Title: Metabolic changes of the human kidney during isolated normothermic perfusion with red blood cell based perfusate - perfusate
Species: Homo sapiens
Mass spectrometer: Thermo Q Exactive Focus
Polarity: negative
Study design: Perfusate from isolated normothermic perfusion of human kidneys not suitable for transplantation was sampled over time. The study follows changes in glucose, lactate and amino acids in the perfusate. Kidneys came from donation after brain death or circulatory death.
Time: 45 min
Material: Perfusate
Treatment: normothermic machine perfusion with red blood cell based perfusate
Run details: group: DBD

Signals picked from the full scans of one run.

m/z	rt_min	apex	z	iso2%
113.024	7.87	6.8e5	1	-
239.077	7.89	6.5e6	-	-
71.014	7.96	2.8e5	-	-
369.120	7.97	1.7e6	-	-
167.021	7.97	4.5e6	1	1
158.939	7.97	9.6e5	1	43
84.009	8.04	3.3e5	-	-
121.031	8.04	3.0e5	-	-
368.124	8.08	4.2e5	-	-
266.088	8.08	4.1e5	-	-
237.077	8.10	3.1e5	1	-
271.103	8.11	4.5e5	-	-
218.051	8.17	8.0e5	-	-
244.067	8.23	1.0e7	1	-
241.093	8.23	4.2e6	1	2
181.071	8.23	3.9e7	1	1
163.061	8.23	3.7e5	1	-
217.048	8.25	1.2e7	-	-
219.045	8.25	4.0e6	-	-
146.046	8.26	8.7e5	-	-
310.114	8.29	1.2e6	1	2
227.077	8.30	3.7e5	-	-
128.035	8.30	3.3e6	1	1
132.868	8.31	1.4e6	-	-
371.136	8.33	5.2e6	-	-
370.139	8.35	1.3e6	-	-
372.139	8.35	7.1e5	1	-
280.996	8.35	5.5e5	-	-
164.071	8.40	2.0e6	1	-
171.066	8.40	9.4e5	1	-
367.135	8.40	4.3e5	-	-
185.056	8.42	2.6e6	1	1
103.003	8.45	7.3e5	-	-
285.045	8.51	3.6e5	-	-
130.087	8.60	5.3e6	1	1
136.863	8.60	3.3e5	-	-
186.103	8.67	1.5e6	-	-
123.021	8.67	4.5e5	-	-
134.865	8.73	1.4e6	-	-
203.082	8.86	1.2e6	1	-
146.046	8.86	2.9e5	-	-
121.031	8.88	3.0e5	-	-
128.035	8.92	8.7e5	-	-
176.092	8.97	8.2e5	-	-
148.043	9.09	8.4e5	-	-
185.056	9.27	6.2e5	-	-
158.939	9.45	8.9e5	-	-
180.066	9.48	1.9e6	-	-
116.072	9.49	1.5e6	-	-
124.007	9.52	3.8e6	-	-
208.985	9.54	6.2e5	1	-
187.097	9.63	2.8e5	-	-
114.056	9.65	7.9e5	1	-
127.001	9.74	7.2e5	-	-
146.966	9.79	2.0e6	-	-
172.958	9.79	3.8e5	-	-
105.019	9.84	3.2e5	-	-
231.023	9.84	2.9e5	-	-
146.046	9.86	2.0e6	-	-
156.991	9.88	4.8e5	-	-
105.019	9.88	3.3e5	-	-
141.017	9.94	1.3e7	1	1
234.975	10.01	4.7e5	-	-
105.019	10.03	3.8e5	-	-
105.019	10.06	3.7e5	1	-
135.030	10.07	3.8e5	-	-
179.056	10.13	1.3e6	1	1
215.032	10.13	3.1e5	1	31
123.021	10.14	1.0e6	-	-
242.051	10.14	5.4e5	-	-
239.077	10.15	1.3e6	1	-
135.030	10.30	4.3e5	-	-
105.019	10.30	3.1e5	-	-
194.906	10.37	1.0e6	-	-
88.040	10.42	4.5e6	1	-
135.030	10.42	4.0e5	-	-
115.921	10.43	4.5e5	-	-
121.029	10.44	5.2e5	-	-
159.077	10.44	4.8e5	-	-
118.051	10.47	1.3e6	1	-
193.035	10.49	3.1e5	1	-
165.019	10.66	3.2e6	-	-
217.108	10.66	4.5e5	1	-
94.980	10.67	8.9e5	-	-
247.990	10.69	3.7e5	-	-
187.097	10.71	4.2e5	-	-
299.024	10.71	4.4e5	1	4
165.040	10.73	3.0e5	-	-
195.051	10.74	2.8e7	1	1
145.014	10.74	6.9e5	-	-
232.046	10.74	3.0e5	1	-
399.094	10.77	1.9e6	1	-
398.098	10.77	4.6e5	-	-
294.976	10.77	6.4e5	-	-
391.109	10.78	9.4e5	1	-
561.147	10.81	1.3e6	1	6
145.062	10.81	6.4e5	-	-
553.161	10.81	5.8e5	1	6
560.151	10.81	3.0e5	-	-
104.035	10.83	1.1e6	1	-
131.046	10.83	3.5e5	-	-
349.004	10.83	2.9e5	-	-
457.028	10.86	8.4e5	-	-
439.106	10.86	3.5e5	-	-
103.003	10.87	3.1e5	-	-
715.212	10.87	1.1e6	1	9
85.029	10.87	4.4e5	1	-
357.103	10.88	4.7e7	1	3
173.009	10.88	1.0e7	1	-
111.009	10.88	3.3e5	1	-
723.198	10.89	4.7e5	-	-
644.188	10.89	4.1e5	1	-
352.996	10.91	1.3e6	1	53
356.992	10.91	4.3e5	1	-
348.001	10.93	1.7e7	-	-
129.019	10.93	3.0e6	1	-
706.110	10.93	4.1e5	-	-
94.990	10.94	7.9e5	-	-
173.496	10.96	4.8e5	1	5
85.029	10.96	4.3e5	-	-
173.995	10.96	9.8e5	-	-
120.038	10.97	9.4e5	-	-
705.111	10.98	3.2e5	-	-
172.998	10.99	2.5e6	-	-
455.070	11.00	5.4e6	1	3
347.002	11.00	1.3e7	-	-
348.998	11.00	5.3e6	1	11
293.018	11.00	5.2e5	1	4
351.997	11.00	3.3e5	-	-
146.046	11.01	3.0e6	1	1
133.014	11.01	3.2e5	-	-
157.091	11.02	5.4e6	-	-
156.084	11.02	6.3e5	-	-
158.939	11.05	7.7e5	-	-
216.853	11.05	3.5e5	-	-
133.050	11.07	5.0e5	1	-
390.054	11.07	4.8e5	1	-
112.985	11.07	4.7e5	-	-
87.009	11.08	1.0e6	-	-
157.021	11.08	3.5e5	2	-
389.050	11.09	4.5e6	-	-
313.052	11.09	8.6e6	1	12
156.022	11.09	2.6e6	2	-
215.067	11.10	9.9e5	-	-
96.960	11.12	3.9e6	-	-
391.008	11.13	1.5e6	1	-
117.019	11.13	5.4e5	-	-
384.045	11.13	2.9e5	-	-
292.086	11.15	3.9e6	-	-
174.898	11.15	1.2e6	-	-
426.997	11.15	4.5e5	1	-
464.991	11.15	4.1e5	1	-
172.900	11.16	1.2e6	-	-
174.898	11.18	1.2e6	1	-
293.087	11.21	6.0e5	-	-
329.030	11.22	3.6e7	1	1
291.083	11.22	3.5e7	-	-
616.115	11.22	4.7e5	1	-
351.011	11.22	4.4e5	-	-
466.989	11.22	4.1e5	-	-
164.011	11.22	1.6e7	2	-
333.022	11.22	6.7e5	1	-
166.007	11.22	3.8e5	-	-
329.531	11.22	3.2e5	-	-
659.066	11.22	2.8e5	1	-
145.050	11.25	5.2e5	1	-
128.951	11.26	4.2e5	-	-
416.095	11.29	3.4e5	2	-
288.072	11.37	1.8e7	1	2
270.062	11.37	4.2e5	1	-
287.081	11.37	2.8e5	-	-
387.997	11.38	6.2e5	1	4
563.182	11.38	7.5e6	1	6
503.161	11.38	3.7e6	1	5
177.040	11.40	3.2e5	1	-
94.980	11.44	1.5e6	-	-
347.101	11.44	1.4e6	-	-
166.983	11.46	7.4e5	-	-
601.138	11.48	4.2e5	1	6
78.959	11.48	5.7e5	-	-
289.104	11.50	3.8e6	1	-
389.060	11.53	3.9e5	1	-
455.081	11.53	5.6e5	1	-
387.080	11.54	3.2e5	-	-
194.905	11.55	9.1e5	-	-
216.853	11.55	3.8e5	-	-
166.054	11.56	2.3e6	-	-
194.946	11.56	1.2e6	-	-
227.005	11.56	3.9e5	-	-
178.972	11.56	3.1e5	-	-
274.872	11.56	3.0e5	-	-
96.969	11.56	1.2e7	-	-
286.078	11.56	4.2e6	-	-
196.894	11.56	2.7e6	-	-
366.044	11.56	1.1e6	1	-
175.061	11.56	5.9e5	1	-
176.935	11.56	3.4e5	-	-
78.959	11.57	8.4e5	-	-
180.900	11.58	9.7e5	-	-
78.959	11.59	8.8e5	-	-
235.973	11.64	3.7e5	-	-
272.924	11.65	1.0e6	-	-
78.958	11.65	9.6e5	-	-
88.988	11.67	2.9e6	-	-
272.933	11.67	4.8e6	1	-
448.897	11.67	2.2e6	1	4
290.897	11.67	1.4e6	-	-
465.068	11.67	4.0e5	-	-
534.070	11.67	3.4e5	-	-
533.067	11.69	2.0e6	-	-
291.895	11.69	8.4e5	-	-
174.893	11.71	1.9e6	-	-
202.916	11.71	8.1e5	-	-
291.083	11.71	6.2e5	-	-
256.947	11.71	4.8e5	-	-
350.739	11.71	3.8e5	-	-
133.014	11.72	3.7e5	-	-
191.019	11.73	7.6e6	1	-
352.924	11.73	7.4e6	-	-
80.974	11.73	2.3e6	-	-
790.826	11.73	1.7e6	-	-
407.838	11.73	1.1e6	-	-
371.014	11.73	5.0e5	-	-
292.892	11.73	4.7e5	-	-
408.835	11.73	4.1e5	-	-
174.956	11.73	9.6e8	1	1
350.920	11.73	3.2e8	-	-
156.946	11.73	1.5e8	1	-
702.846	11.73	6.6e6	-	-
78.958	11.73	2.4e6	-	-
527.887	11.73	1.7e6	-	-
528.888	11.73	1.6e6	-	-
406.840	11.73	1.0e6	-	-
464.036	11.73	6.0e5	-	-
372.889	11.73	4.0e5	-	-
450.875	11.74	3.5e5	-	-
203.415	11.74	1.1e6	-	-
185.941	11.74	4.5e5	-	-
966.785	11.74	4.0e5	-	-
624.859	11.74	2.9e5	-	-
614.865	11.75	1.1e6	-	-
731.390	11.75	5.5e5	-	-
138.935	11.75	4.5e5	-	-
80.974	11.75	2.2e6	-	-
256.938	11.75	1.2e6	-	-
887.319	11.75	5.4e5	-	-
583.802	11.75	5.1e5	1	-
703.848	11.75	4.9e5	-	-
975.296	11.75	2.8e5	-	-
350.744	11.76	5.1e5	-	-
799.338	11.76	3.6e5	-	-
526.884	11.77	4.5e7	-	-
351.923	11.77	8.2e6	-	-
284.896	11.77	5.4e5	-	-
156.893	11.77	3.9e5	-	-
801.817	11.77	3.8e5	-	-
759.934	11.77	3.1e5	-	-
819.371	11.77	6.3e5	1	-
158.950	11.78	1.5e6	-	-
907.350	11.78	4.9e5	-	-
878.805	11.78	2.0e6	-	-
432.903	11.78	5.0e5	-	-
350.749	11.78	4.2e5	-	-
403.832	11.78	2.9e5	-	-
174.907	11.79	4.6e5	-	-
156.998	11.79	4.4e5	-	-
582.803	11.79	4.3e5	-	-
374.866	11.80	4.5e5	-	-
86.974	11.80	3.2e5	-	-
78.956	11.80	2.9e5	-	-
351.101	11.80	3.4e5	-	-
76.979	11.80	3.2e5	-	-
272.887	11.80	3.1e5	-	-
351.096	11.81	5.4e5	-	-
372.879	11.81	4.3e5	-	-
460.860	11.81	3.8e5	-	-
450.845	11.81	2.9e5	-	-
444.031	11.81	1.5e6	1	-
583.974	11.81	8.1e5	-	-
548.866	11.81	8.0e5	-	-
726.791	11.81	7.2e5	-	-
200.953	11.81	6.4e5	-	-
550.829	11.81	6.1e5	-	-
643.410	11.81	4.0e5	-	-
462.042	11.82	3.5e6	1	-
78.958	11.82	2.1e6	-	-
175.019	11.82	2.0e6	-	-
372.902	11.82	1.6e6	-	-
638.005	11.82	1.3e6	-	-
426.020	11.82	3.4e5	-	-
203.914	11.83	4.0e5	-	-
175.005	11.83	3.8e5	-	-
392.876	11.83	2.9e6	-	-
275.881	11.83	6.2e5	1	-
358.905	11.84	5.2e5	-	-
234.923	11.85	1.7e6	-	-
252.933	11.85	8.0e5	-	-
274.881	11.87	5.1e6	-	-
78.958	11.87	1.7e6	-	-
78.958	11.89	1.6e6	-	-
320.062	11.89	3.1e5	-	-
174.893	11.89	1.4e6	-	-
175.021	11.94	4.8e5	-	-
332.909	11.94	3.8e5	-	-
78.958	11.95	1.5e6	-	-
174.896	12.00	8.5e5	-	-
73.029	12.00	8.1e5	-	-
175.021	12.00	4.1e5	-	-
80.974	12.03	8.9e5	-	-
73.029	12.03	6.4e5	-	-
305.875	12.05	4.2e5	-	-
78.958	12.06	9.2e5	-	-
564.840	12.09	1.3e6	-	-
78.958	12.12	7.8e5	-	-
174.896	12.12	7.1e5	-	-
73.029	12.13	7.8e5	-	-
390.873	12.15	3.5e5	-	-
602.795	12.15	3.4e5	-	-
174.893	12.15	6.1e5	-	-
174.894	12.17	6.4e5	-	-
175.020	12.17	3.8e5	-	-
388.876	12.18	5.9e6	-	-
239.016	12.18	7.2e5	1	-
426.832	12.21	1.1e6	-	-
212.912	12.22	1.6e7	-	-
272.933	12.22	3.2e6	-	-
310.889	12.22	2.2e6	1	-
308.900	12.22	8.6e5	-	-
499.997	12.22	3.6e5	-	-
254.967	12.22	2.8e5	-	-
78.958	12.23	6.2e5	-	-
175.018	12.24	5.7e5	-	-
87.009	12.25	5.2e5	-	-
214.910	12.25	1.2e6	-	-
312.887	12.26	3.1e5	-	-
156.990	12.26	2.7e7	1	8
142.975	12.26	3.6e5	-	-
175.018	12.27	5.3e5	-	-
158.970	12.27	6.5e5	-	-
87.008	12.27	5.4e5	-	-
444.076	12.28	4.3e5	-	-
137.996	12.29	6.8e5	-	-
174.895	12.30	5.4e5	-	-
78.958	12.31	5.8e5	-	-
115.007	12.33	2.9e5	-	-
291.083	12.35	1.6e6	1	-
175.019	12.35	4.6e5	-	-
548.866	12.35	3.8e5	-	-
448.814	12.35	3.0e5	-	-
191.019	12.35	6.6e6	1	1
410.858	12.35	1.3e6	-	-
174.893	12.36	4.4e5	-	-
175.016	12.36	3.8e5	-	-
294.915	12.36	3.9e6	-	-
165.019	12.36	1.8e6	1	-
121.029	12.36	4.3e5	1	-
175.060	12.37	7.3e5	1	-
174.895	12.37	4.1e5	-	-
195.051	12.38	4.7e6	1	-
147.029	12.38	3.9e5	-	-
73.029	12.38	7.8e5	-	-
140.971	12.38	3.4e5	-	-
238.993	12.39	1.3e6	1	-
432.840	12.39	7.0e5	1	8
316.897	12.39	6.7e5	-	-
196.983	12.39	5.8e5	-	-
262.955	12.39	5.5e5	-	-
372.902	12.41	5.3e6	-	-
278.986	12.41	5.9e5	-	-
514.843	12.41	3.2e5	-	-
394.884	12.42	3.8e6	-	-
376.918	12.42	8.1e5	-	-
458.921	12.42	3.4e5	-	-
398.900	12.42	3.2e5	-	-
320.996	12.44	9.7e5	1	-
121.031	12.45	3.7e5	-	-
402.999	12.45	3.3e5	-	-
140.972	12.46	6.9e5	-	-
198.942	12.48	5.8e5	-	-
141.063	12.48	5.0e5	-	-
484.024	12.48	3.9e5	1	-
360.988	12.48	3.1e5	-	-
416.866	12.49	2.9e6	-	-
196.938	12.50	4.6e7	-	-
256.959	12.50	9.5e6	1	-
300.923	12.50	3.6e6	-	-
78.959	12.50	4.9e5	-	-
142.996	12.51	2.3e6	-	-
278.941	12.52	2.5e7	1	-
580.872	12.52	4.5e5	-	-
264.926	12.52	4.2e5	-	-
141.063	12.53	6.2e5	-	-
140.972	12.54	8.5e5	-	-
346.018	12.54	3.0e5	-	-
197.942	12.54	5.5e5	-	-
574.992	12.54	2.9e5	-	-
307.027	12.54	2.9e5	-	-
225.024	12.55	4.3e5	-	-
498.869	12.55	1.2e6	-	-
404.908	12.55	4.7e5	-	-
